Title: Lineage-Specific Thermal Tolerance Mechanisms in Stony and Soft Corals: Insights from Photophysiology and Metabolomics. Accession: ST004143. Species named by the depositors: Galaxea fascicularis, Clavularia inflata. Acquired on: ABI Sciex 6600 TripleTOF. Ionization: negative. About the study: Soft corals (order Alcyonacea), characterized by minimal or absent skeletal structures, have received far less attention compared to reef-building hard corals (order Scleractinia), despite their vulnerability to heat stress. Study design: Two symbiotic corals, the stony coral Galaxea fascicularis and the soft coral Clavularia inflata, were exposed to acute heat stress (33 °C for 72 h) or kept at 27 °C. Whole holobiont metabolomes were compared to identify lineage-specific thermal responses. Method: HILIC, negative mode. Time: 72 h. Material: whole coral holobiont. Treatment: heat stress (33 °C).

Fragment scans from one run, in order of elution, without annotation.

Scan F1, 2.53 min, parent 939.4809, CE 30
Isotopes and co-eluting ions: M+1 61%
275.200 <6>  921.518 <6>  939.485 <100>

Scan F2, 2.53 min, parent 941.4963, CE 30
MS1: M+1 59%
629.315 <1>  673.336 <1>  905.527 <1>  941.506 <100>

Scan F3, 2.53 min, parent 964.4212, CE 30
655.321 <7>  673.344 <22>  941.477 <26>  941.521 <100>  964.428 <26>

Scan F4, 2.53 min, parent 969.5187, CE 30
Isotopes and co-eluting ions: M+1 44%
967.515 <3>  969.524 <100>

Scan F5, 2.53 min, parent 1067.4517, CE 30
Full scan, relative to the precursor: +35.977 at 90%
108.902 <2>  134.895 <2>  655.357 <3>  933.544 <1>  966.436 <2>  969.524 <100>  1067.467 <1>

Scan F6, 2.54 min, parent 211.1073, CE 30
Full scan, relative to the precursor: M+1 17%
124.015 <42>  125.019 <5>  130.085 <100>

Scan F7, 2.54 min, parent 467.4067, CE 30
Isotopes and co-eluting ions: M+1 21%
211.173 <28>  255.232 <100>

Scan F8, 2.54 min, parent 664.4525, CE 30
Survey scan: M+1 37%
140.012 <3>  199.132 <26>  217.148 <3>  217.154 <2>  464.313 <12>  646.438 <15>  664.454 <100>

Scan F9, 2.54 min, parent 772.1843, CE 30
146.864 <6>  624.184 <20>  660.120 <12>  660.159 <16>  734.177 <4>  734.204 <100>  736.176 <26>  736.216 <94>  736.255 <26>  772.188 <54>

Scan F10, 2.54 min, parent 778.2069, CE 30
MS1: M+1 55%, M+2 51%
134.051 <1>  531.168 <2>  607.146 <1>  607.180 <8>  643.163 <100>  643.228 <1>  742.258 <2>

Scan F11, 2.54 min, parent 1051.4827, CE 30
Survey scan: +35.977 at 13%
92.929 <79>  94.925 <14>  94.932 <2>  144.873 <13>  699.343 <19>  759.268 <3>  955.493 <19>  991.522 <8>  1015.462 <21>  1015.516 <100>

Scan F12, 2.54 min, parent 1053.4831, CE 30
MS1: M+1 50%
92.928 <16>  94.924 <48>  96.925 <3>  722.334 <9>  757.290 <15>  1015.491 <24>  1015.524 <7>  1017.446 <20>  1017.508 <100>

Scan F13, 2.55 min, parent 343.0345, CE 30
59.015 <52>  157.036 <50>  187.056 <37>  201.023 <100>

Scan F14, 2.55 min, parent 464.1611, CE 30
110.063 <15>  112.039 <25>  140.011 <17>  189.068 <19>  196.037 <100>  196.061 <29>  205.098 <22>  207.110 <16>  214.072 <20>  267.264 <32>

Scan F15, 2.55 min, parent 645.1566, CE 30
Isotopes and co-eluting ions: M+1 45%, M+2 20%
503.171 <2>  505.177 <2>  531.168 <62>  532.171 <2>  533.169 <54>  563.189 <5>  565.195 <3>  607.183 <33>  609.184 <33>  645.158 <100>

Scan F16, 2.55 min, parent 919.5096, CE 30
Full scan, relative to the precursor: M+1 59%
379.133 <1>  397.121 <1>  919.518 <100>

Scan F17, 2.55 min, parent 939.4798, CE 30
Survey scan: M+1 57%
903.502 <4>  919.514 <12>  939.484 <100>

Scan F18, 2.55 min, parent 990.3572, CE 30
379.126 <20>  397.133 <22>  398.134 <20>  654.315 <15>  655.331 <20>  656.341 <22>  673.323 <18>  673.348 <42>  674.346 <100>  930.531 <35>

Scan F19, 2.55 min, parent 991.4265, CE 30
275.200 <28>  301.215 <6>  379.124 <19>  397.133 <30>  629.328 <6>  655.336 <70>  673.344 <39>  681.346 <8>  699.358 <20>  931.546 <100>

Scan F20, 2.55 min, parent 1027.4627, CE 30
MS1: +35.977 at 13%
92.929 <10>  94.925 <10>  275.207 <4>  655.332 <9>  655.363 <5>  699.360 <4>  735.290 <4>  931.534 <18>  991.516 <100>  991.553 <24>

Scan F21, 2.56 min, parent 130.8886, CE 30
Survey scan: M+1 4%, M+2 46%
130.895 <100>

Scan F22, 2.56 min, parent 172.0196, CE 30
92.024 <5>  107.036 <20>  134.047 <100>

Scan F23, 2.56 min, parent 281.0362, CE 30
41.999 <8>  82.028 <58>  110.026 <100>  140.038 <75>  164.068 <33>  200.054 <54>

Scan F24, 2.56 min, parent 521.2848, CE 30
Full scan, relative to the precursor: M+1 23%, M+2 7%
152.993 <5>  227.033 <5>  293.246 <100>  293.277 <2>  429.232 <1>  521.283 <64>

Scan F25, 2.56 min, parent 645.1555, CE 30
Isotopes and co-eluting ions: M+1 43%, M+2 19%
505.176 <2>  531.165 <55>  532.164 <2>  533.170 <55>  537.198 <2>  563.193 <6>  565.198 <5>  607.182 <34>  609.185 <37>  645.159 <100>

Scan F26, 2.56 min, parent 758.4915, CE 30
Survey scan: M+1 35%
293.171 <2>  311.181 <2>  531.169 <3>  533.180 <1>  607.190 <3>  645.137 <1>  645.183 <2>  708.464 <5>  756.081 <1>  758.492 <100>

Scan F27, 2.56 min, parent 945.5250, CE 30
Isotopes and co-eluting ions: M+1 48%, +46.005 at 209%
909.560 <1>  945.535 <100>

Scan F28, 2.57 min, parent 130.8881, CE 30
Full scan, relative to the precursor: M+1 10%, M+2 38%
100.937 <9>  130.889 <100>

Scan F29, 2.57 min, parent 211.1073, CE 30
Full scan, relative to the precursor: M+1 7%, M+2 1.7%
124.014 <81>  130.089 <100>

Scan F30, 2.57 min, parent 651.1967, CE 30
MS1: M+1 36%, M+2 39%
356.987 <7>  358.983 <9>  358.997 <3>  374.989 <3>  376.982 <2>  415.153 <3>  577.217 <3>  613.232 <52>  613.279 <4>  615.228 <100>

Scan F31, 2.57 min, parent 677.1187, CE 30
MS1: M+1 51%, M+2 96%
529.145 <5>  565.090 <2>  565.126 <37>  569.143 <2>  583.142 <2>  597.180 <2>  615.239 <2>  641.136 <49>  641.260 <2>  677.117 <100>

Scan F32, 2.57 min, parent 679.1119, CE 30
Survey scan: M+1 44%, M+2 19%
529.148 <7>  531.150 <5>  565.129 <18>  567.116 <21>  567.142 <5>  597.144 <8>  641.138 <22>  643.140 <27>  643.184 <5>  679.119 <100>

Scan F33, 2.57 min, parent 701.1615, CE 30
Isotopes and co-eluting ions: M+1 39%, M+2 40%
561.179 <31>  565.112 <10>  582.129 <7>  589.165 <28>  641.154 <5>  658.145 <7>  665.134 <7>  665.165 <11>  665.200 <26>  701.158 <100>

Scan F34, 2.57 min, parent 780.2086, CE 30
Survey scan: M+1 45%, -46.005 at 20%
533.164 <2>  607.183 <2>  609.165 <4>  609.197 <4>  643.132 <3>  644.139 <3>  644.173 <5>  645.157 <100>  744.246 <2>  762.459 <2>

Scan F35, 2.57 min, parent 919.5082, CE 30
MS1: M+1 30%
275.199 <1>  881.511 <1>  883.545 <2>  919.512 <100>

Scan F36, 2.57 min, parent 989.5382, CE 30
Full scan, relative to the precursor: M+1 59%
379.118 <10>  397.130 <37>  415.141 <10>  653.309 <14>  655.317 <15>  655.347 <13>  673.339 <100>  681.338 <9>  919.516 <12>  929.525 <51>

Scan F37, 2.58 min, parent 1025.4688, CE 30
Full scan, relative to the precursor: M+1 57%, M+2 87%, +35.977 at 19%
92.927 <100>  94.926 <10>  673.340 <6>  713.348 <9>  953.529 <7>  965.492 <14>  989.435 <14>  989.474 <72>  989.499 <67>

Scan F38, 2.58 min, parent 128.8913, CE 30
128.896 <100>

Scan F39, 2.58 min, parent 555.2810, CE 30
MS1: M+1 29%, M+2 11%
225.006 <1>  555.285 <100>

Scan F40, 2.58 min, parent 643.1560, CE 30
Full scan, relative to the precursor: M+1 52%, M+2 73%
503.170 <3>  505.187 <1>  531.168 <100>  535.203 <3>  549.176 <2>  555.283 <4>  563.193 <10>  575.156 <3>  607.185 <60>  643.162 <80>

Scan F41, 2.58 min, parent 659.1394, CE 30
531.172 <87>  535.232 <16>  547.165 <58>  563.200 <15>  579.179 <16>  607.162 <28>  607.191 <41>  623.155 <22>  623.176 <92>  643.156 <100>

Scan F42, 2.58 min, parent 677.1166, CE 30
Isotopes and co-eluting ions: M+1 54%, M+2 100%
529.141 <5>  537.107 <3>  537.143 <3>  565.125 <27>  565.154 <5>  597.152 <10>  597.185 <3>  639.173 <4>  641.144 <45>  677.123 <100>

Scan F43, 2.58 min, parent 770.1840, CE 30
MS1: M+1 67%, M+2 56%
519.174 <3>  563.158 <6>  622.181 <2>  658.148 <21>  658.181 <3>  662.190 <2>  720.396 <6>  720.451 <2>  734.212 <100>  770.187 <16>

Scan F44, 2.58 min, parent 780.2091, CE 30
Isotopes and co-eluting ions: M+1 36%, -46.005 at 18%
533.148 <6>  607.181 <8>  609.187 <4>  609.204 <3>  644.151 <8>  645.140 <31>  645.163 <100>  730.578 <14>  734.234 <4>  744.268 <3>

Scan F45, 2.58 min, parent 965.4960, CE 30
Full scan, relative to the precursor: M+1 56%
397.139 <1>  673.343 <1>  905.521 <1>  929.522 <1>  965.506 <100>

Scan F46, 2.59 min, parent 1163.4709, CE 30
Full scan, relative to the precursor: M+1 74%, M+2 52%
555.283 <60>  931.557 <2>  964.429 <2>  967.520 <100>  1163.479 <71>

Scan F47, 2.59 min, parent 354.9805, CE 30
59.015 <65>  65.998 <14>  98.028 <17>  140.977 <100>

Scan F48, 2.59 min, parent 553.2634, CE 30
225.007 <1>  284.257 <1>  299.057 <1>  553.263 <100>

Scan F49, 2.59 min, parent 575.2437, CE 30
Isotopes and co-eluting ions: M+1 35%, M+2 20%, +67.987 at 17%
531.161 <1>  531.177 <1>  553.262 <9>  575.244 <100>

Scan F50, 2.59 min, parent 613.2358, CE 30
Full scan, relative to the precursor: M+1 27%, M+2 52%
210.929 <1>  356.987 <8>  374.991 <1>  555.281 <100>  575.251 <1>  577.238 <2>  613.233 <17>

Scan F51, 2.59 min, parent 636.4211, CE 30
140.013 <7>  180.044 <5>  199.132 <46>  217.146 <5>  350.169 <11>  418.262 <5>  436.276 <24>  555.295 <8>  618.404 <26>  636.425 <100>

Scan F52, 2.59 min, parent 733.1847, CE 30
124.990 <100>  503.162 <6>  512.589 <5>  531.166 <80>  549.173 <5>  563.187 <11>  607.184 <55>  643.162 <64>  697.165 <4>  697.206 <4>

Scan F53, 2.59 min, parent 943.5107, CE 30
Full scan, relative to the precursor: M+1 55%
907.541 <1>  943.516 <100>

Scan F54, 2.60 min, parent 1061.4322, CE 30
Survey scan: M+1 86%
128.893 <2>  885.566 <1>  909.552 <3>  945.534 <100>

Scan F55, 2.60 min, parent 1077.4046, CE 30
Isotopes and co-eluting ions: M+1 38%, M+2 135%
144.869 <100>

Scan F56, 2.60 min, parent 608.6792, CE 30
107.036 <4>  531.165 <43>  532.168 <100>  533.165 <52>  533.205 <5>  534.161 <18>  537.190 <5>  564.188 <8>  565.189 <9>  576.136 <4>

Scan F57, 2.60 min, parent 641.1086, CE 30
130.889 <74>  531.157 <100>

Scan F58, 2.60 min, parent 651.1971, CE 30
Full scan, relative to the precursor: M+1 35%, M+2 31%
284.943 <2>  356.988 <8>  358.983 <11>  376.998 <2>  537.190 <2>  613.226 <54>  615.229 <100>  615.289 <3>

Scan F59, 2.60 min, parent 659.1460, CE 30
505.180 <2>  519.161 <3>  546.153 <1>  547.157 <37>  565.166 <3>  579.176 <4>  579.199 <9>  591.146 <7>  623.175 <100>  659.153 <94>

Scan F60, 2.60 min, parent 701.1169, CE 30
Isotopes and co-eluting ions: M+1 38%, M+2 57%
92.927 <100>  519.165 <10>  589.160 <21>  643.140 <36>  659.154 <8>  659.516 <11>  661.129 <15>  665.122 <35>  665.193 <28>  701.115 <36>

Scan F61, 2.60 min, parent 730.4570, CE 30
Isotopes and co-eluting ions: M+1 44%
267.193 <1>  311.187 <3>  657.132 <1>  680.444 <4>  684.219 <2>  712.452 <1>  730.464 <100>

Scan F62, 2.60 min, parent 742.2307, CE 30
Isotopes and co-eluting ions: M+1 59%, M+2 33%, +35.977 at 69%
134.047 <100>  503.171 <3>  531.166 <39>  563.182 <4>  563.211 <1>  607.176 <48>  730.492 <1>  742.241 <6>

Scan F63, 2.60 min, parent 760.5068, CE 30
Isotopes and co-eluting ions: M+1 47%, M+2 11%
134.048 <1>  311.179 <2>  311.190 <2>  760.518 <100>

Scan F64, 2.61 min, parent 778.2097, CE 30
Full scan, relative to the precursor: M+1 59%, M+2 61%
134.047 <3>  531.162 <3>  607.181 <12>  643.159 <100>  742.232 <3>

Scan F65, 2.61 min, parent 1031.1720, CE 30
422.975 <100>  633.335 <2>  1031.173 <4>

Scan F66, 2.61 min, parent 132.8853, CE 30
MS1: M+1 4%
97.938 <34>  132.889 <100>

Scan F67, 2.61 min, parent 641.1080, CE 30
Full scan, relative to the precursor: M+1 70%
597.183 <24>  623.157 <50>  623.185 <100>

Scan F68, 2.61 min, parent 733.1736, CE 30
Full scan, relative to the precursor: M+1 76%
79.958 <2>  106.980 <1>  124.990 <100>  623.164 <2>  697.187 <1>  733.167 <7>

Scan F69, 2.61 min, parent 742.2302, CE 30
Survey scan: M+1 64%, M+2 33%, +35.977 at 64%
134.047 <100>  503.176 <1>  505.203 <1>  531.163 <33>  531.241 <1>  535.207 <2>  563.181 <3>  575.153 <2>  607.184 <66>  742.234 <3>

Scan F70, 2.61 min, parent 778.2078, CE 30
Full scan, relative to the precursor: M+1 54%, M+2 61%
134.047 <3>  531.172 <4>  607.179 <11>  643.158 <100>  742.240 <3>

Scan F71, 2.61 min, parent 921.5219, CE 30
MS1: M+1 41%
643.162 <1>  921.528 <100>

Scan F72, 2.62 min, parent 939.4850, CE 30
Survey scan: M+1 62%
275.199 <1>  655.341 <1>  673.326 <1>  925.542 <4>  925.569 <5>  925.603 <2>  939.485 <100>

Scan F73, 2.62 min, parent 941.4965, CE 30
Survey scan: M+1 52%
275.200 <1>  629.305 <1>  655.316 <1>  905.524 <1>  941.502 <100>

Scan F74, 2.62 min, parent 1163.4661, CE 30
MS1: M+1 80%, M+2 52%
553.248 <1>  554.244 <1>  555.282 <76>  555.337 <2>  941.460 <3>  941.499 <4>  941.527 <2>  1002.517 <1>  1163.473 <100>

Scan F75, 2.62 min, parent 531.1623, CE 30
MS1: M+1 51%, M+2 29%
256.240 <2>  481.238 <1>  481.299 <3>  481.319 <3>  531.166 <100>

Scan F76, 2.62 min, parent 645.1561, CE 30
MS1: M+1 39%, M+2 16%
503.170 <3>  505.174 <2>  531.167 <60>  532.168 <3>  533.168 <49>  563.192 <6>  565.193 <5>  607.185 <38>  609.185 <32>  645.160 <100>

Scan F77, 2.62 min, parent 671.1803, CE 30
61.989 <30>  531.162 <47>  531.186 <8>  533.172 <55>  535.177 <23>  607.187 <45>  609.182 <38>  611.177 <10>  611.216 <7>  645.152 <100>

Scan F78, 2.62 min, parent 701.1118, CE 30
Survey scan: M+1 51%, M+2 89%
92.927 <100>  531.158 <16>  625.079 <19>  629.166 <24>  635.121 <13>  641.132 <35>  643.141 <23>  665.141 <29>  665.175 <23>  701.109 <61>

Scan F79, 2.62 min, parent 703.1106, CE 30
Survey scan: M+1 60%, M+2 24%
92.928 <28>  94.925 <100>  531.172 <72>  593.115 <18>  607.180 <45>  627.084 <28>  643.173 <23>  665.194 <19>  667.157 <43>  703.118 <41>

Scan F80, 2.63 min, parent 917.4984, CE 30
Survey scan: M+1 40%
881.517 <2>  917.501 <100>

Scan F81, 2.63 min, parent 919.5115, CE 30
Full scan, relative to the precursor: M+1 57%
379.137 <1>  625.328 <1>  883.534 <2>  919.522 <100>

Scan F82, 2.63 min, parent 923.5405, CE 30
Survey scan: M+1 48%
887.570 <2>  919.521 <2>  923.548 <100>

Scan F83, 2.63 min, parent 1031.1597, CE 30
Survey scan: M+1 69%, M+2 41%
422.972 <100>  923.509 <2>  923.548 <38>  993.456 <3>  1031.151 <6>

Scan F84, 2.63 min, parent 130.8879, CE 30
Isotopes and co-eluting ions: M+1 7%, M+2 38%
130.890 <100>

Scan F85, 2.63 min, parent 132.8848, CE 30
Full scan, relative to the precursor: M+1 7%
80.956 <11>  97.930 <26>  132.887 <100>

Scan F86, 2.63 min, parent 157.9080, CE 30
45.995 <2>  61.988 <100>  111.916 <2>

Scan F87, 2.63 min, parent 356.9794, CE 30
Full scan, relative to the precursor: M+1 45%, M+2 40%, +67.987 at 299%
42.999 <8>  87.970 <47>  144.974 <50>  258.923 <100>  284.906 <56>  302.929 <87>

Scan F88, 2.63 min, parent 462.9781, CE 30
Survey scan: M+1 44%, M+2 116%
89.970 <75>  140.975 <85>  142.970 <29>  193.983 <66>  195.972 <89>  197.978 <90>  246.979 <100>  252.980 <51>

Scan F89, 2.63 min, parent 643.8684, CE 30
504.174 <4>  506.189 <1>  531.168 <9>  532.171 <100>  536.200 <3>  550.175 <2>  564.196 <11>  576.160 <3>  607.183 <1>  608.189 <70>

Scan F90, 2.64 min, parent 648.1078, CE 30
506.176 <4>  532.170 <15>  533.169 <9>  534.170 <100>  536.174 <6>  538.200 <3>  566.189 <7>  608.186 <13>  610.186 <84>  644.168 <17>

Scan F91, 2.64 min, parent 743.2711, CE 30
134.047 <100>  135.051 <9>  523.263 <21>  531.155 <15>  532.165 <21>  532.185 <7>  607.153 <7>  607.180 <17>  608.176 <16>  608.193 <42>

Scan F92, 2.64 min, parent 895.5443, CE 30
895.449 <2>  895.510 <100>  895.536 <58>  895.594 <1>

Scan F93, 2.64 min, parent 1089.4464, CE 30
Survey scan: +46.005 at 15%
481.250 <4>  895.541 <5>  1089.454 <100>

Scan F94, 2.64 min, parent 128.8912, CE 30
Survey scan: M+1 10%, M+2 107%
67.019 <11>  128.895 <100>

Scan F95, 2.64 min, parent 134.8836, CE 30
41.016 <3>  65.016 <17>  66.012 <9>  92.024 <18>  92.033 <5>  93.026 <28>  99.925 <100>  106.033 <7>  107.036 <29>  108.037 <98>

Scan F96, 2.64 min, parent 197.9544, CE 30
42.004 <100>  59.015 <40>  61.989 <88>  162.847 <22>

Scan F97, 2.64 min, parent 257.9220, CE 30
214.916 <32>  239.903 <100>

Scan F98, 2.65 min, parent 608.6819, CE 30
531.173 <72>  532.166 <100>  533.166 <84>  534.172 <30>  556.336 <3>  563.195 <9>  564.195 <19>  564.210 <3>  565.178 <5>  607.161 <4>

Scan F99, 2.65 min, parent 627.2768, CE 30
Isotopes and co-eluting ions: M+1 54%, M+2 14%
144.867 <1>  225.007 <1>  559.230 <2>  627.283 <100>

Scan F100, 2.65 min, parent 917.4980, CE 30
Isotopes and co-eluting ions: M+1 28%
627.277 <2>  914.568 <3>  917.503 <100>

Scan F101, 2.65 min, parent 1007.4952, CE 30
289.169 <31>  320.877 <33>  322.052 <16>  917.460 <28>  971.479 <71>  971.510 <14>  971.543 <100>

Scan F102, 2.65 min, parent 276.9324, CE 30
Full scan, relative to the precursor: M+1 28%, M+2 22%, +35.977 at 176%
144.871 <25>  258.917 <100>  258.933 <33>

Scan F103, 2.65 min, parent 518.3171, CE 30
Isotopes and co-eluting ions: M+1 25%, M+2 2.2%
87.973 <3>  142.974 <4>  197.967 <2>  248.976 <15>  250.987 <2>  444.955 <15>  466.326 <100>  466.356 <3>  468.333 <18>  468.344 <5>

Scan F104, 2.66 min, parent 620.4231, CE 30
201.148 <26>  218.107 <2>  283.238 <6>  327.233 <21>  418.262 <4>  436.276 <10>  466.309 <3>  466.340 <3>  546.350 <31>  620.426 <100>

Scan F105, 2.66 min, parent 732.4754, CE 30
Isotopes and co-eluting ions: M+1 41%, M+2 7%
267.192 <4>  311.182 <4>  620.442 <8>  732.480 <100>

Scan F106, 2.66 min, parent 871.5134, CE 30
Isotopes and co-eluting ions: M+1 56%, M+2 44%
379.139 <2>  732.466 <4>  871.519 <100>

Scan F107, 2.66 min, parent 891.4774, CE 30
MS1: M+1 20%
397.121 <13>  817.543 <5>  871.520 <36>  891.491 <100>

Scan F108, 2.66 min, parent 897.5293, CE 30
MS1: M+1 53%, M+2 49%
651.359 <1>  861.553 <2>  897.537 <100>

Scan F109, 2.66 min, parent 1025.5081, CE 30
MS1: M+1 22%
297.189 <2>  315.192 <1>  397.124 <2>  415.134 <2>  897.499 <2>  897.539 <6>  897.577 <1>  971.522 <2>  971.552 <1>  1025.518 <100>

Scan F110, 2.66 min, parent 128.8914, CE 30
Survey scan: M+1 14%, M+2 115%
128.893 <100>

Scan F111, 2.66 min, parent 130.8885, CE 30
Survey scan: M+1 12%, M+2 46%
130.889 <100>

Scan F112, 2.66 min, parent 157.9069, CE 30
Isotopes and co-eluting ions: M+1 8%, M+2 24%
45.993 <2>  61.989 <100>

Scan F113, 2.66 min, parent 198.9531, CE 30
42.999 <100>  116.924 <14>  180.952 <42>

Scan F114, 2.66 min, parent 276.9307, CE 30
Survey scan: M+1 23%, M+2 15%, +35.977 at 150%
43.001 <8>  144.865 <27>  222.981 <19>  240.917 <6>  258.923 <100>

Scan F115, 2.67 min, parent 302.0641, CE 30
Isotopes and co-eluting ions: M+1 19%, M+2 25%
87.975 <100>  134.048 <82>

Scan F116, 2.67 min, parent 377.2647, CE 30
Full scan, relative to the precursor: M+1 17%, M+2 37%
123.085 <79>  126.061 <100>  127.069 <80>  129.056 <40>

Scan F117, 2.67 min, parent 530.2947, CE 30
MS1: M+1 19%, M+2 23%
197.959 <5>  224.073 <4>  255.238 <67>  480.307 <100>  494.219 <8>  494.239 <5>  527.255 <24>

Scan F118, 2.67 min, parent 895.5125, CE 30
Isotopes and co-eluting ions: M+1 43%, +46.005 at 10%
843.438 <3>  859.536 <2>  895.520 <100>
